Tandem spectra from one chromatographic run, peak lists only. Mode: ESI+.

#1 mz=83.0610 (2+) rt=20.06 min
83.0614 (rel. int. 1000)
103.7530 (rel. int. 541)
60.3314 (rel. int. 498)

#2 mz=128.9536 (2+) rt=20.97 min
128.9536 (rel. int. 1000)
62.9825 (rel. int. 328)
78.2661 (rel. int. 54)
51.2904 (rel. int. 54)
113.3433 (rel. int. 46)
68.6742 (rel. int. 46)
98.1525 (rel. int. 46)
72.4284 (rel. int. 45)
97.3324 (rel. int. 45)
99.3485 (rel. int. 44)
58.6261 (rel. int. 44)

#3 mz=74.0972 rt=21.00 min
74.0971 (rel. int. 1000)
57.0707 (rel. int. 13)
68.8906 (rel. int. 9)
67.0128 (rel. int. 8)

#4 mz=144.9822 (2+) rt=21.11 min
121.9664 (rel. int. 1000)
62.9298 (rel. int. 604)
144.9828 (rel. int. 52)
61.4952 (rel. int. 38)
104.9690 (rel. int. 37)
71.1318 (rel. int. 34)
84.0175 (rel. int. 33)
60.3766 (rel. int. 33)
54.3005 (rel. int. 33)
93.1978 (rel. int. 31)

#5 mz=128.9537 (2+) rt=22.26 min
128.9538 (rel. int. 1000)
62.9825 (rel. int. 355)
66.0601 (rel. int. 44)
69.6351 (rel. int. 43)
62.5658 (rel. int. 41)
111.0550 (rel. int. 40)

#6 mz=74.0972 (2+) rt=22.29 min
74.0971 (rel. int. 1000)
57.0707 (rel. int. 12)
88.3566 (rel. int. 9)
52.6016 (rel. int. 9)
71.4945 (rel. int. 8)

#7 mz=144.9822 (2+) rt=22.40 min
121.9665 (rel. int. 1000)
62.9298 (rel. int. 558)
144.9825 (rel. int. 67)
58.0889 (rel. int. 35)
162.2484 (rel. int. 35)

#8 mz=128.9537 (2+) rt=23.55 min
128.9537 (rel. int. 1000)
62.9825 (rel. int. 274)
61.9748 (rel. int. 39)
140.7609 (rel. int. 26)
133.0644 (rel. int. 24)
77.0341 (rel. int. 23)
91.7851 (rel. int. 23)
104.4084 (rel. int. 21)
58.7371 (rel. int. 21)
108.1779 (rel. int. 21)
53.2197 (rel. int. 20)
60.4884 (rel. int. 20)
140.4339 (rel. int. 19)

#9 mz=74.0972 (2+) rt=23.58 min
74.0971 (rel. int. 1000)
50.9484 (rel. int. 9)
56.3146 (rel. int. 8)
53.2294 (rel. int. 7)

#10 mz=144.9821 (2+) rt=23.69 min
121.9664 (rel. int. 1000)
62.9298 (rel. int. 603)
144.9819 (rel. int. 80)
56.5486 (rel. int. 56)
100.5294 (rel. int. 47)
109.6500 (rel. int. 46)
103.9564 (rel. int. 45)
63.9524 (rel. int. 44)
58.3705 (rel. int. 43)
65.8568 (rel. int. 37)

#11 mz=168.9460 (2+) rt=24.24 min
128.9538 (rel. int. 1000)
62.9823 (rel. int. 48)

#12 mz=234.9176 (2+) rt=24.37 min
128.9538 (rel. int. 1000)
214.8231 (rel. int. 49)
62.9825 (rel. int. 43)

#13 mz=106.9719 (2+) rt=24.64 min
62.9825 (rel. int. 1000)
62.3979 (rel. int. 721)
83.8176 (rel. int. 692)
115.4041 (rel. int. 682)
58.6915 (rel. int. 673)
86.1791 (rel. int. 631)
96.4515 (rel. int. 619)
94.5717 (rel. int. 600)

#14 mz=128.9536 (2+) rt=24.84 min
128.9537 (rel. int. 1000)
62.9825 (rel. int. 264)
61.9748 (rel. int. 34)

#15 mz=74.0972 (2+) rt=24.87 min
74.0972 (rel. int. 1000)
57.0707 (rel. int. 14)
92.4217 (rel. int. 8)
59.4703 (rel. int. 7)
63.1749 (rel. int. 7)

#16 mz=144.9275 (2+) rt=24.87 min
121.9664 (rel. int. 1000)
62.9298 (rel. int. 535)
144.9274 (rel. int. 476)
100.5271 (rel. int. 62)
88.3575 (rel. int. 47)
70.2412 (rel. int. 47)
109.9445 (rel. int. 46)
51.2748 (rel. int. 42)

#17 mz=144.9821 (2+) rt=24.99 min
121.9664 (rel. int. 1000)
62.9299 (rel. int. 498)
144.9822 (rel. int. 57)
103.9555 (rel. int. 50)
154.2030 (rel. int. 47)
147.4204 (rel. int. 43)
164.0886 (rel. int. 41)
87.4731 (rel. int. 38)
56.8224 (rel. int. 38)
59.9863 (rel. int. 38)

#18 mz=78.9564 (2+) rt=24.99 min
78.9564 (rel. int. 1000)
73.3079 (rel. int. 153)

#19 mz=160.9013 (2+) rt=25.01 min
160.9015 (rel. int. 1000)
157.0792 (rel. int. 31)
168.1730 (rel. int. 22)
51.0190 (rel. int. 21)
64.0346 (rel. int. 20)
120.7650 (rel. int. 20)
178.6573 (rel. int. 19)
113.6410 (rel. int. 19)
59.8786 (rel. int. 18)
148.8974 (rel. int. 18)
93.3135 (rel. int. 18)
63.8968 (rel. int. 17)
86.0239 (rel. int. 17)
57.0953 (rel. int. 17)

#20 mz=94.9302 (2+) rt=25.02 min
94.9302 (rel. int. 1000)
111.5986 (rel. int. 56)
100.5350 (rel. int. 52)
88.3584 (rel. int. 49)
50.9833 (rel. int. 47)
105.9565 (rel. int. 44)

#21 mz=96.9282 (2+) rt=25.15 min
96.9284 (rel. int. 1000)
101.4109 (rel. int. 61)
65.9514 (rel. int. 56)
74.8235 (rel. int. 55)
53.4784 (rel. int. 55)
82.4019 (rel. int. 54)
65.0806 (rel. int. 53)

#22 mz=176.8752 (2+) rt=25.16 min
176.8753 (rel. int. 1000)

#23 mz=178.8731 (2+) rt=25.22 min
178.8735 (rel. int. 1000)
109.7466 (rel. int. 9)
138.4731 (rel. int. 8)
118.8553 (rel. int. 8)
116.4626 (rel. int. 8)
124.5002 (rel. int. 8)
126.3348 (rel. int. 7)
72.6188 (rel. int. 7)
61.5245 (rel. int. 7)
71.6951 (rel. int. 7)

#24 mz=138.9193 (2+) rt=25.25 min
85.0533 (rel. int. 1000)
78.3506 (rel. int. 979)
67.8267 (rel. int. 913)
52.4432 (rel. int. 912)
52.4561 (rel. int. 854)
61.0035 (rel. int. 809)
53.9576 (rel. int. 797)

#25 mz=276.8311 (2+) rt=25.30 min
176.8753 (rel. int. 1000)
214.4530 (rel. int. 85)

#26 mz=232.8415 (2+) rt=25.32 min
176.8753 (rel. int. 1000)
212.8650 (rel. int. 74)

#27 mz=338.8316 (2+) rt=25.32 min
176.8755 (rel. int. 1000)
212.8626 (rel. int. 417)
232.8419 (rel. int. 211)
212.8380 (rel. int. 47)
182.3070 (rel. int. 46)
279.2511 (rel. int. 46)
116.5932 (rel. int. 40)
77.1811 (rel. int. 38)
151.2590 (rel. int. 37)
50.2132 (rel. int. 35)
50.9149 (rel. int. 34)
107.2410 (rel. int. 34)

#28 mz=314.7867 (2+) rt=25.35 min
176.8753 (rel. int. 1000)
212.3921 (rel. int. 34)
314.7881 (rel. int. 22)

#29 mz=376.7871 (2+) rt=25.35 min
176.8754 (rel. int. 1000)
314.7883 (rel. int. 474)
212.3879 (rel. int. 329)
303.3102 (rel. int. 38)
212.4125 (rel. int. 38)
136.3817 (rel. int. 31)
379.7862 (rel. int. 28)
166.3060 (rel. int. 26)
279.2686 (rel. int. 24)
115.4051 (rel. int. 24)
118.2105 (rel. int. 24)
51.0461 (rel. int. 23)
59.3891 (rel. int. 22)
58.2848 (rel. int. 22)

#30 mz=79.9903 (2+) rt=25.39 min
74.7140 (rel. int. 1000)

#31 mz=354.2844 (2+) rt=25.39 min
103.0759 (rel. int. 1000)
212.6635 (rel. int. 301)
175.1331 (rel. int. 256)
59.0499 (rel. int. 244)
354.2864 (rel. int. 115)
87.0452 (rel. int. 53)
119.0708 (rel. int. 41)
303.3052 (rel. int. 40)
163.1325 (rel. int. 34)
55.0547 (rel. int. 30)
494.4797 (rel. int. 29)
56.5484 (rel. int. 29)
71.3384 (rel. int. 27)
54.2995 (rel. int. 27)

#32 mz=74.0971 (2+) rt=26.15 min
74.0971 (rel. int. 1000)
57.0706 (rel. int. 17)
62.6577 (rel. int. 11)
52.1270 (rel. int. 8)
56.5481 (rel. int. 7)
56.9482 (rel. int. 7)

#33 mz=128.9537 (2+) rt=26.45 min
128.9538 (rel. int. 1000)
62.9826 (rel. int. 265)
81.6855 (rel. int. 57)
88.3554 (rel. int. 56)
52.1685 (rel. int. 54)
108.6325 (rel. int. 51)
81.4114 (rel. int. 50)
59.3067 (rel. int. 46)
82.0466 (rel. int. 44)
54.7745 (rel. int. 44)
62.7767 (rel. int. 40)

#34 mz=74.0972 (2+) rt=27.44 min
74.0972 (rel. int. 1000)
57.0706 (rel. int. 13)
51.2181 (rel. int. 7)
56.5481 (rel. int. 7)
78.2821 (rel. int. 7)

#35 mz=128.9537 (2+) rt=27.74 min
128.9537 (rel. int. 1000)
62.9825 (rel. int. 246)
115.4082 (rel. int. 43)
87.6175 (rel. int. 43)
109.6198 (rel. int. 42)
120.9702 (rel. int. 42)
61.4084 (rel. int. 38)
75.6588 (rel. int. 36)
74.5478 (rel. int. 33)

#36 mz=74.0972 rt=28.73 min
74.0972 (rel. int. 1000)
57.0706 (rel. int. 17)

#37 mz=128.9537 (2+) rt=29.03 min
128.9538 (rel. int. 1000)
62.9825 (rel. int. 328)
103.4750 (rel. int. 52)
110.4975 (rel. int. 46)
148.2812 (rel. int. 45)
54.4271 (rel. int. 39)

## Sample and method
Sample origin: Mus musculus
Instrument: Thermo Q Exactive HF hybrid Orbitrap
Preparation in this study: Retinas (six pooled per replicate) bead-homogenized, extracted with 80% methanol, dried, reconstituted in water; HILIC (SeQuant ZIC-pHILIC) LC-MS/MS on Q Exactive HF Orbitrap.
Method: HILIC; SeQuant ZIC-pHILIC (150 x 2.1mm, 5um)
Strain: C57BL/6J
Extract: 80% methanol
Treatment: vehicle (PBS)
Time: postnatal day 10
Health: normal control
Material: Retina
Study: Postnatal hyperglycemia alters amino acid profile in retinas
